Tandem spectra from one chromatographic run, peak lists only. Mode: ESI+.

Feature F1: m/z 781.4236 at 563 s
mz,intensity
184.0731,999
185.0749,43
339.3028,54
721.4081,108
781.4258,350

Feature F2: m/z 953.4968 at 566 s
mz,intensity
184.0731,54
282.2755,43
306.2769,228
307.2848,32
547.4637,29
551.5015,109
552.4949,32
810.5901,30
811.5905,27
833.4657,31
893.4849,164
894.4376,31
894.4869,66
953.4986,999

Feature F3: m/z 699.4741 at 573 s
mz,intensity
175.1347,67
505.3377,44
699.4703,999

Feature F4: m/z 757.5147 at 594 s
mz,intensity
117.0933,43
157.1020,57
184.0736,970
389.2500,61
505.3357,52
621.4205,39
757.5108,999

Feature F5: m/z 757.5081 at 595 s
mz,intensity
184.0737,864
205.0685,36
447.2904,36
505.3346,39
757.5132,999

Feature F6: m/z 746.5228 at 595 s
mz,intensity
117.0921,94
157.1018,102
175.1315,123
184.0741,999
185.0801,79
233.1771,52
447.2931,150
505.3321,84
563.3750,62
603.5368,152
604.5358,86
605.5443,55
621.4106,90
679.4572,109

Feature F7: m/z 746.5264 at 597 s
mz,intensity
115.0777,95
117.0917,78
175.1359,72
184.0740,999
185.0803,76
233.1731,61
389.2498,98
447.2870,132
505.3298,82
563.3796,62
603.5308,125
604.5359,76
605.5446,66
621.4153,65

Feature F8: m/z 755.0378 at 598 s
mz,intensity
117.0926,135
157.1022,99
184.0731,999
205.0695,125
331.2128,97
389.2515,121
447.2895,98
505.3373,127
563.3792,107
621.4088,110

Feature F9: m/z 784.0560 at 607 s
mz,intensity
184.0739,999

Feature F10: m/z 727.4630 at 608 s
mz,intensity
284.8146,59
704.4642,76
727.4691,999

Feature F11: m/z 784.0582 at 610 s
mz,intensity
184.0738,999

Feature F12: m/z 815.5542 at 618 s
mz,intensity
117.0916,45
175.1330,24
184.0737,469
185.0736,38
215.1431,22
244.1636,23
331.2107,23
337.1037,72
389.2500,29
563.3745,31
621.4179,25
679.4551,32
737.4999,51
815.5547,999

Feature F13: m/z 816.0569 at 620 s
mz,intensity
99.0817,30
117.0905,47
175.1325,27
184.0736,410
337.1019,33
389.2494,28
447.2939,43
505.3346,43
563.3726,49
621.4214,33
679.4453,28
737.4995,24
814.5476,114
816.0576,999

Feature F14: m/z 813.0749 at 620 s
mz,intensity
117.0929,126
157.1028,96
157.1233,73
184.0734,999
185.0851,68
186.1251,70
389.2549,101
447.2910,163
505.3213,85
561.3608,70
621.4048,142
679.4641,102
751.5150,63
810.5941,151

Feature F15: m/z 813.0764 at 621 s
mz,intensity
117.0892,85
146.9818,59
157.1040,56
175.1333,65
184.0742,999
185.0800,73
186.1248,68
447.2899,125
505.3313,80
563.3742,96
621.4154,82
627.5242,68
679.4573,63
810.5898,59

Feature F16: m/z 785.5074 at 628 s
mz,intensity
184.0733,999
185.0759,53
785.5071,381

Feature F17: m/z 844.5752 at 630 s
mz,intensity
184.0765,65
186.1232,32
206.1404,23
215.1445,29
233.1741,28
389.2506,22
447.2908,40
505.3271,28
563.3769,51
621.4121,47
679.4520,30
680.4670,20
737.4992,30
844.5744,999

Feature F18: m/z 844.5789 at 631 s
mz,intensity
117.0906,25
157.1037,33
157.1253,24
175.1326,25
184.0752,31
186.1242,28
389.2513,39
447.2935,58
505.3314,35
563.3716,38
621.4119,25
679.4562,32
737.4971,36
844.5773,999

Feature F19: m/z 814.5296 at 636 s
mz,intensity
87.0446,34
184.0729,200
185.0754,42
200.1239,28
205.0707,30
359.2025,50
417.2529,51
475.2853,66
533.3275,68
591.3660,54
592.3699,27
707.4575,36
765.4915,30
814.5296,999

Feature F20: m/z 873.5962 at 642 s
mz,intensity
87.0455,27
117.0916,25
157.1096,33
175.1334,26
186.1241,24
215.1392,24
244.1684,33
505.3350,38
563.3690,53
621.4191,42
679.4581,36
737.5067,31
795.5413,44
873.5960,999

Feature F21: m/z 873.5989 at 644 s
mz,intensity
117.0925,48
175.1293,20
186.1235,26
215.1476,21
233.1757,19
447.2963,31
505.3316,40
563.3719,42
621.4230,30
622.4108,22
679.4688,35
737.5001,21
795.5366,27
873.5950,999

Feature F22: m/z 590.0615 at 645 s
mz,intensity
389.2585,49
563.3718,65
587.5477,75
588.5383,70
590.0629,999

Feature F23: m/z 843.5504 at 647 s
mz,intensity
87.0451,96
417.2460,66
475.2871,71
533.3289,30
591.3716,56
649.4087,58
650.4075,33
707.4532,42
765.4973,33
766.4996,32
820.5529,43
823.5388,33
841.5893,28
843.5500,999

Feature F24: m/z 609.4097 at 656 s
mz,intensity
282.2782,51
282.3127,38
297.2893,67
308.2996,41
310.3106,56
447.2975,73
505.3343,58
609.4084,999

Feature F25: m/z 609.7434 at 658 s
mz,intensity
115.0794,32
203.0555,34
280.2625,47
438.2910,32
496.3315,32
563.5468,40
609.7426,999

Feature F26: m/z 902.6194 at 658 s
mz,intensity
117.0921,33
157.1030,34
389.2477,38
447.2888,28
505.3344,35
563.3763,47
575.4940,54
577.5181,40
621.4103,27
679.4576,45
737.4994,39
738.5110,24
795.5392,35
902.6178,999

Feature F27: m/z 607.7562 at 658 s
mz,intensity
409.2675,855
438.2874,572
447.2885,848
505.3289,710
563.3718,553
605.4175,999

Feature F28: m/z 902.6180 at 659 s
mz,intensity
175.1337,25
186.1218,24
447.2962,43
505.3340,34
551.4933,26
563.3730,34
575.5029,42
576.5059,27
577.5142,28
621.4121,46
679.4592,50
680.4702,28
737.4976,39
902.6151,999

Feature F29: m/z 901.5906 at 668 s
mz,intensity
157.1246,51
200.1206,46
229.1421,39
417.2471,53
475.2839,92
533.3272,87
575.5054,75
577.5101,42
591.3656,60
707.4493,56
765.4884,65
899.1196,47
899.6110,43
901.5903,999

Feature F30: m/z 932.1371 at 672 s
mz,intensity
117.0922,29
157.0990,24
175.1332,36
186.1272,32
447.2834,28
505.3330,39
563.3752,54
577.5202,28
621.4099,35
622.4188,25
679.4564,55
853.5757,37
930.6118,261
932.1359,999

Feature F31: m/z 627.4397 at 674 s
mz,intensity
175.1309,84
380.2449,117
389.2487,101
438.2881,90
525.3428,85
554.3770,85
563.3717,121
621.4125,99
624.0284,999
624.3784,187
625.0093,86
625.4056,158

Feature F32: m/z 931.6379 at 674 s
mz,intensity
87.0455,38
117.0911,47
175.1380,40
186.1218,30
389.2517,29
417.2533,28
505.3268,26
533.3356,31
563.3805,31
577.5114,34
591.3622,26
621.4161,40
679.4537,45
931.6340,999

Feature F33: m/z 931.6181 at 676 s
mz,intensity
87.0451,56
117.0902,40
417.2538,34
475.2848,48
533.3341,48
591.3727,48
649.4180,57
707.4415,49
737.4904,32
738.5015,28
765.5022,38
881.5694,36
928.6227,32
931.6284,999

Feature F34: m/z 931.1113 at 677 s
mz,intensity
117.0907,39
417.2451,37
475.2896,44
533.3253,82
575.5022,34
591.3602,41
601.5234,31
649.4143,53
707.4496,50
765.4929,40
823.5386,41
928.6237,67
929.1459,51
931.1141,999

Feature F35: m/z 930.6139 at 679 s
mz,intensity
87.0436,46
99.0781,36
475.2945,55
533.3280,63
575.5019,65
577.5158,56
591.3677,60
649.4059,71
679.4393,32
708.4582,51
765.4974,45
928.1370,51
928.6298,81
930.6114,999

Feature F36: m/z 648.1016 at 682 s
mz,intensity
409.2641,64
438.2908,73
563.3748,69
648.1017,999

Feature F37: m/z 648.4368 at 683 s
mz,intensity
175.1328,24
264.2659,28
337.1013,24
389.2457,27
409.2625,37
438.2901,24
438.7807,32
487.3174,29
505.3399,24
563.3746,34
648.4363,999

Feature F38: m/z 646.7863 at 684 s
mz,intensity
389.2502,572
447.2932,999
505.3350,605
563.3740,532

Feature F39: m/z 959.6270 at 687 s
mz,intensity
87.0450,73
117.0921,159
157.1104,61
475.2889,93
505.3307,60
533.3254,83
649.3973,91
707.4484,63
765.4913,69
795.5391,82
823.5411,72
957.1582,107
957.6519,114
959.6298,999

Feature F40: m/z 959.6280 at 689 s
mz,intensity
87.0458,69
117.0925,59
157.1217,73
175.1305,40
186.1266,93
475.2922,58
505.3375,67
533.3237,60
707.4430,66
737.4982,41
765.4891,84
823.5199,64
957.1452,57
959.6359,999

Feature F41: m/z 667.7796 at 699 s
mz,intensity
331.2076,44
380.2505,71
409.7657,57
423.7639,54
447.2899,68
505.3119,47
622.0311,57
667.7812,999

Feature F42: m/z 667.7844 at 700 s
mz,intensity
380.2466,34
389.2462,41
409.2638,39
409.7691,33
417.2567,40
438.2887,47
467.3125,35
475.2871,36
496.3275,37
496.8269,41
505.3354,47
533.3398,37
667.7842,999

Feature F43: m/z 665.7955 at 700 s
mz,intensity
233.1828,788
273.1889,710
389.2555,624
409.2585,827
438.2865,898
447.2992,671
505.3264,788
622.0149,937
651.4297,999

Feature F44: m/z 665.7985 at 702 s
mz,intensity
117.0891,683
409.2628,999
423.2589,604
447.2932,689
467.3051,564
467.8114,593
475.2858,519
481.3069,626
496.3285,632
505.3334,536
525.3440,756
621.3560,564
622.0370,553
663.4496,508

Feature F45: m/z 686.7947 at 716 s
mz,intensity
409.2596,60
467.3043,82
475.2856,71
533.3357,101
625.2786,62
679.4519,68
683.4594,71
686.7932,999

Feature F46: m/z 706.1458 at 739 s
mz,intensity
389.2496,72
409.2633,175
467.2939,67
551.3267,92
607.3510,60
607.3883,56
706.1432,999

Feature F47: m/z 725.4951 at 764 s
mz,intensity
467.3144,129
554.3701,79
685.4294,149
725.4883,999

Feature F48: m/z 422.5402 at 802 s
mz,intensity
98.9761,114
112.9939,126
131.0032,748
149.0133,999
167.0233,585
223.0519,85
247.9373,88
291.9432,92
297.9898,90
331.9536,91
351.9569,88
373.9659,121
377.0122,105
393.9660,133

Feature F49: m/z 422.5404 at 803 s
mz,intensity
98.9746,80
112.9970,97
131.0026,748
149.0134,999
166.9820,79
167.0262,493
289.9477,105
331.9533,74
377.0158,91
393.9677,120
413.9768,123

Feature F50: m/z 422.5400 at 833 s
mz,intensity
131.0017,999
149.0136,831
167.0242,400
285.4896,215
297.4904,218
307.4922,257
308.4928,215
327.4976,477
376.5284,251
385.5280,224

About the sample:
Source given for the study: food metagenome
Acquired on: maXis
Preparation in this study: Standard ethanol extraction of food; C18 reversed-phase UHPLC, Bruker maXis Impact, positive polarity LC-MS/MS.
Material: food
Method: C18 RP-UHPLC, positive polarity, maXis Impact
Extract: ethanol
Data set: GFOP - Food - Plate9 complex
